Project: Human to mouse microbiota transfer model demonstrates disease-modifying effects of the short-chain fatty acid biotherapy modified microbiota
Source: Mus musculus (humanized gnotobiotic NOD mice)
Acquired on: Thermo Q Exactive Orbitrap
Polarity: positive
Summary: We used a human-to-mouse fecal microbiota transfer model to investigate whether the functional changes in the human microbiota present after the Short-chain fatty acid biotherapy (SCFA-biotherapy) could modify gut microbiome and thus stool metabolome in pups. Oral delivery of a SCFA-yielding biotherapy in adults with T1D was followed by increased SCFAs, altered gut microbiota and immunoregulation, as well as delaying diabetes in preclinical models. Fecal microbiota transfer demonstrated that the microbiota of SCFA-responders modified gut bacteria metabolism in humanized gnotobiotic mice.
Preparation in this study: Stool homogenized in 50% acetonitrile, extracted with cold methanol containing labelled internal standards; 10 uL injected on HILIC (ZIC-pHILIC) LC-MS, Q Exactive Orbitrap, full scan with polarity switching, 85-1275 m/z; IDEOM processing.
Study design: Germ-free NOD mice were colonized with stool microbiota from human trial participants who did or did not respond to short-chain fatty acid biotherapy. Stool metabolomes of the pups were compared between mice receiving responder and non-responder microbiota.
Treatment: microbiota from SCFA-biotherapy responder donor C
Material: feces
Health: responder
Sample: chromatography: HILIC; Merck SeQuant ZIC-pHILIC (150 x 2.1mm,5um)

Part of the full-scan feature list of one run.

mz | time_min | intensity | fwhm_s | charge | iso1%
536.1666 | 3.19 | 3.4e6 | 13 | 1 | 44
610.1852 | 3.19 | 1.7e6 | 12 | 1 | 61
575.4672 | 3.19 | 1.6e6 | 30 | - | -
716.6052 | 3.19 | 1.2e6 | 9 | - | -
664.4555 | 3.19 | 1.1e6 | 14 | - | -
655.5713 | 3.19 | 1.1e6 | 15 | - | -
684.5547 | 3.21 | 3.3e6 | 19 | 1 | 51
473.4003 | 3.21 | 1.9e6 | 13 | - | -
630.5083 | 3.21 | 1.5e6 | 14 | - | -
551.4263 | 3.21 | 1.3e6 | 9 | - | -
812.6153 | 3.21 | 1.2e6 | 11 | - | -
614.5222 | 3.21 | 1.0e6 | 14 | - | -
682.5407 | 3.22 | 5.2e6 | 15 | 1 | 56
313.2740 | 3.22 | 1.7e6 | 31 | - | -
668.5486 | 3.22 | 1.7e6 | 15 | 1 | 69
602.4991 | 3.22 | 1.6e6 | 24 | 1 | 29
433.2862 | 3.22 | 1.6e6 | 19 | - | -
601.5209 | 3.22 | 1.4e6 | 15 | - | -
662.5717 | 3.22 | 1.3e6 | 17 | 1 | 42
568.4265 | 3.22 | 1.3e6 | 15 | - | -
624.4647 | 3.22 | 1.2e6 | 17 | - | -
650.5360 | 3.24 | 4.0e6 | 15 | 1 | 50
663.4536 | 3.24 | 3.2e6 | 15 | - | -
593.2776 | 3.24 | 2.9e6 | 24 | - | -
654.5684 | 3.24 | 2.8e6 | 15 | - | -
660.5568 | 3.24 | 2.7e6 | 18 | 1 | 43
642.5081 | 3.24 | 1.2e6 | 21 | - | -
579.5001 | 3.24 | 1.2e6 | 20 | - | -
728.6070 | 3.24 | 1.1e6 | 11 | - | -
778.5800 | 3.24 | 1.1e6 | 11 | 1 | 59
730.5395 | 3.24 | 1.1e6 | 15 | 1 | 55
554.3510 | 3.24 | 1.0e6 | 19 | - | -
657.5301 | 3.24 | 9.5e5 | 17 | - | -
806.5695 | 3.25 | 5.1e6 | 20 | 1 | 53
652.5519 | 3.25 | 4.0e6 | 15 | 1 | 48
790.5735 | 3.25 | 2.8e6 | 23 | 1 | 54
436.3220 | 3.25 | 2.1e6 | 10 | - | -
582.5109 | 3.25 | 2.0e6 | 20 | 1 | 33
591.4404 | 3.25 | 1.6e6 | 15 | 1 | 58
730.6215 | 3.25 | 1.4e6 | 14 | - | -
617.5163 | 3.25 | 1.3e6 | 28 | - | -
666.5319 | 3.25 | 9.5e5 | 12 | - | -
394.3323 | 3.25 | 9.2e5 | 18 | - | -
766.5758 | 3.27 | 4.3e6 | 19 | - | -
608.5262 | 3.27 | 4.2e6 | 18 | 1 | 42
780.5511 | 3.27 | 3.2e6 | 26 | - | -
810.6014 | 3.27 | 2.6e6 | 22 | - | -
612.5592 | 3.27 | 2.6e6 | 26 | 1 | 40
878.5691 | 3.27 | 1.7e6 | 15 | - | -
391.2848 | 3.27 | 1.4e6 | 40 | - | -
834.6019 | 3.27 | 1.1e6 | 14 | - | -
788.6144 | 3.27 | 1.0e6 | 24 | - | -
397.3477 | 3.27 | 1.0e6 | 16 | - | -
474.4000 | 3.27 | 9.4e5 | 14 | - | -
586.5075 | 3.27 | 9.1e5 | 21 | - | -
463.3793 | 3.28 | 4.1e6 | 24 | 1 | 41
808.5831 | 3.28 | 3.4e6 | 20 | - | -
464.4107 | 3.28 | 2.3e6 | 17 | 1 | 27
796.5942 | 3.28 | 2.0e6 | 16 | 1 | 57
764.5584 | 3.28 | 1.9e6 | 20 | 1 | 52
768.5907 | 3.28 | 1.9e6 | 20 | - | -
512.4322 | 3.28 | 1.8e6 | 14 | - | -
640.5804 | 3.28 | 1.6e6 | 25 | - | -
349.2743 | 3.28 | 1.5e6 | 33 | - | -
628.5168 | 3.28 | 1.5e6 | 21 | 1 | 48
425.3785 | 3.28 | 1.4e6 | 16 | 1 | 39
526.2485 | 3.28 | 1.4e6 | 7 | - | -
958.6468 | 3.28 | 1.3e6 | 33 | 1 | 80
419.3525 | 3.28 | 1.2e6 | 9 | - | -
852.5557 | 3.28 | 1.1e6 | 23 | - | -
416.3615 | 3.28 | 1.1e6 | 12 | - | -
678.5076 | 3.28 | 9.5e5 | 23 | - | -
606.5119 | 3.28 | 9.0e5 | 15 | - | -
413.3785 | 3.30 | 4.6e6 | 68 | 1 | 35
445.3685 | 3.30 | 4.5e6 | 37 | - | -
761.5886 | 3.30 | 3.4e6 | 21 | 1 | 32
732.5572 | 3.30 | 2.4e6 | 25 | - | -
165.0910 | 3.30 | 2.1e6 | 26 | - | -
480.4062 | 3.30 | 1.8e6 | 30 | - | -
648.5213 | 3.30 | 1.3e6 | 15 | - | -
526.4485 | 3.30 | 1.3e6 | 17 | - | -
622.5410 | 3.30 | 1.3e6 | 30 | 1 | 42
460.4159 | 3.30 | 1.2e6 | 19 | - | -
618.5471 | 3.30 | 1.0e6 | 12 | - | -
585.4752 | 3.30 | 9.6e5 | 25 | - | -
512.3377 | 3.30 | 9.2e5 | 17 | - | -
792.5917 | 3.31 | 4.6e6 | 25 | 1 | 63
786.6003 | 3.31 | 3.5e6 | 19 | 1 | 42
339.2892 | 3.31 | 3.2e6 | 40 | 1 | 26
346.2756 | 3.31 | 2.3e6 | 17 | 1 | 29
415.3578 | 3.31 | 2.2e6 | 23 | - | -
399.3633 | 3.31 | 1.7e6 | 28 | - | -
151.0761 | 3.31 | 1.5e6 | 44 | - | -
450.3954 | 3.31 | 1.3e6 | 14 | - | -
686.5688 | 3.31 | 1.3e6 | 15 | - | -
443.3172 | 3.31 | 1.3e6 | 45 | - | -
480.3744 | 3.31 | 1.2e6 | 32 | - | -
854.5691 | 3.31 | 1.2e6 | 13 | - | -
412.3661 | 3.31 | 1.2e6 | 64 | - | -
879.5733 | 3.31 | 1.0e6 | 24 | 1 | 83
626.4993 | 3.31 | 9.9e5 | 9 | - | -
767.5784 | 3.33 | 2.1e6 | 24 | - | -
811.6032 | 3.33 | 1.2e6 | 14 | - | -
832.5848 | 3.33 | 1.1e6 | 16 | - | -
513.3174 | 3.33 | 1.0e6 | 14 | - | -
466.3898 | 3.34 | 4.2e6 | 35 | - | -
427.3580 | 3.34 | 4.1e6 | 64 | 1 | 34
431.3531 | 3.34 | 2.4e6 | 35 | 1 | 36
423.3281 | 3.34 | 2.3e6 | 62 | - | -
497.3242 | 3.34 | 2.0e6 | 23 | - | -
404.2866 | 3.34 | 1.8e6 | 18 | - | -
425.3422 | 3.34 | 1.4e6 | 76 | - | -
710.5752 | 3.34 | 1.1e6 | 21 | - | -
511.3035 | 3.36 | 4.6e6 | 27 | - | -
411.3629 | 3.36 | 3.7e6 | 32 | - | -
781.5583 | 3.36 | 1.9e6 | 23 | - | -
460.3449 | 3.36 | 1.5e6 | 30 | - | -
756.5551 | 3.36 | 1.4e6 | 23 | - | -
328.2350 | 3.36 | 1.3e6 | 16 | - | -
381.3002 | 3.36 | 1.2e6 | 36 | - | -
556.5313 | 3.36 | 1.2e6 | 26 | - | -
574.4053 | 3.36 | 9.7e5 | 17 | - | -
508.2741 | 3.36 | 9.1e5 | 20 | - | -
664.4946 | 3.37 | 1.8e6 | 24 | - | -
595.4936 | 3.37 | 1.6e6 | 6 | - | -
744.5896 | 3.37 | 1.3e6 | 17 | - | -
447.3479 | 3.37 | 1.1e6 | 37 | - | -
496.3118 | 3.39 | 2.2e6 | 24 | - | -
443.3526 | 3.39 | 2.0e6 | 32 | - | -
462.3610 | 3.39 | 1.5e6 | 40 | - | -
809.5877 | 3.39 | 1.4e6 | 30 | - | -
409.3317 | 3.39 | 1.1e6 | 30 | - | -
422.3276 | 3.40 | 5.1e6 | 35 | - | -
469.2935 | 3.40 | 3.6e6 | 29 | - | -
733.5753 | 3.40 | 2.8e6 | 23 | - | -
479.3737 | 3.40 | 1.9e6 | 39 | - | -
461.3637 | 3.40 | 1.7e6 | 41 | - | -
467.3930 | 3.40 | 1.5e6 | 29 | - | -
650.4772 | 3.40 | 1.2e6 | 16 | - | -
482.2598 | 3.40 | 1.2e6 | 27 | - | -
425.2672 | 3.40 | 1.0e6 | 28 | - | -
418.2961 | 3.40 | 9.2e5 | 24 | - | -
509.2891 | 3.42 | 1.8e6 | 32 | - | -
528.3307 | 3.42 | 1.7e6 | 20 | - | -
338.3422 | 3.42 | 1.7e6 | 33 | 1 | 32
439.3222 | 3.42 | 1.4e6 | 38 | - | -
447.3827 | 3.42 | 1.2e6 | 44 | - | -
93.0769 | 3.42 | 1.1e6 | 34 | - | -
594.2796 | 3.42 | 9.4e5 | 38 | - | -
850.4790 | 3.43 | 1.2e6 | 33 | - | -
626.5004 | 3.43 | 9.8e5 | 12 | - | -
362.2696 | 3.45 | 3.8e6 | 31 | - | -
375.3307 | 3.45 | 2.5e6 | 36 | - | -
738.6023 | 3.45 | 2.1e6 | 17 | 1 | 49
326.3060 | 3.45 | 1.7e6 | 70 | - | -
602.5023 | 3.45 | 1.2e6 | 34 | - | -
436.3067 | 3.45 | 1.2e6 | 32 | - | -
470.2967 | 3.45 | 9.8e5 | 22 | - | -
399.2525 | 3.45 | 9.4e5 | 18 | - | -
453.2620 | 3.45 | 9.0e5 | 13 | - | -
695.3078 | 3.46 | 4.7e6 | 70 | 1 | 48
467.2771 | 3.46 | 3.5e6 | 22 | - | -
455.2783 | 3.46 | 3.4e6 | 22 | - | -
537.2859 | 3.46 | 3.4e6 | 61 | - | -
379.2851 | 3.46 | 2.6e6 | 35 | - | -
493.2933 | 3.46 | 2.4e6 | 29 | 1 | 45
315.2715 | 3.46 | 2.3e6 | 28 | - | -
385.3473 | 3.46 | 1.8e6 | 71 | - | -
417.3371 | 3.46 | 1.4e6 | 81 | - | -
494.3862 | 3.46 | 1.2e6 | 36 | - | -
414.3219 | 3.46 | 1.1e6 | 47 | - | -
518.3300 | 3.46 | 1.1e6 | 9 | - | -
364.2851 | 3.46 | 9.7e5 | 29 | - | -
485.2880 | 3.48 | 2.7e6 | 19 | - | -
441.2626 | 3.48 | 1.9e6 | 20 | - | -
441.3382 | 3.48 | 1.7e6 | 65 | - | -
512.3056 | 3.48 | 1.7e6 | 31 | - | -
395.2980 | 3.48 | 1.6e6 | 31 | - | -
325.2936 | 3.48 | 1.6e6 | 61 | - | -
335.2587 | 3.48 | 1.6e6 | 32 | - | -
298.2741 | 3.48 | 1.5e6 | 33 | - | -
459.3125 | 3.48 | 1.3e6 | 46 | - | -
435.3478 | 3.48 | 1.2e6 | 24 | - | -
365.2691 | 3.48 | 1.1e6 | 35 | - | -
368.2803 | 3.48 | 1.0e6 | 5 | - | -
191.1074 | 3.48 | 1.0e6 | 49 | - | -
245.2269 | 3.49 | 4.6e6 | 33 | 1 | 24
388.3064 | 3.49 | 4.5e6 | 60 | 1 | 33
849.4748 | 3.49 | 2.1e6 | 24 | - | -
398.3274 | 3.49 | 1.9e6 | 33 | - | -
573.4025 | 3.49 | 1.8e6 | 23 | - | -
311.2379 | 3.49 | 1.7e6 | 23 | - | -
570.3410 | 3.49 | 1.6e6 | 14 | - | -
397.3139 | 3.49 | 1.5e6 | 32 | - | -
319.2269 | 3.49 | 1.4e6 | 54 | - | -
483.2715 | 3.49 | 1.4e6 | 32 | - | -
296.2588 | 3.49 | 1.2e6 | 55 | - | -
375.2525 | 3.49 | 1.2e6 | 30 | - | -
559.3869 | 3.49 | 1.0e6 | 24 | - | -
218.1628 | 3.49 | 1.0e6 | 30 | - | -
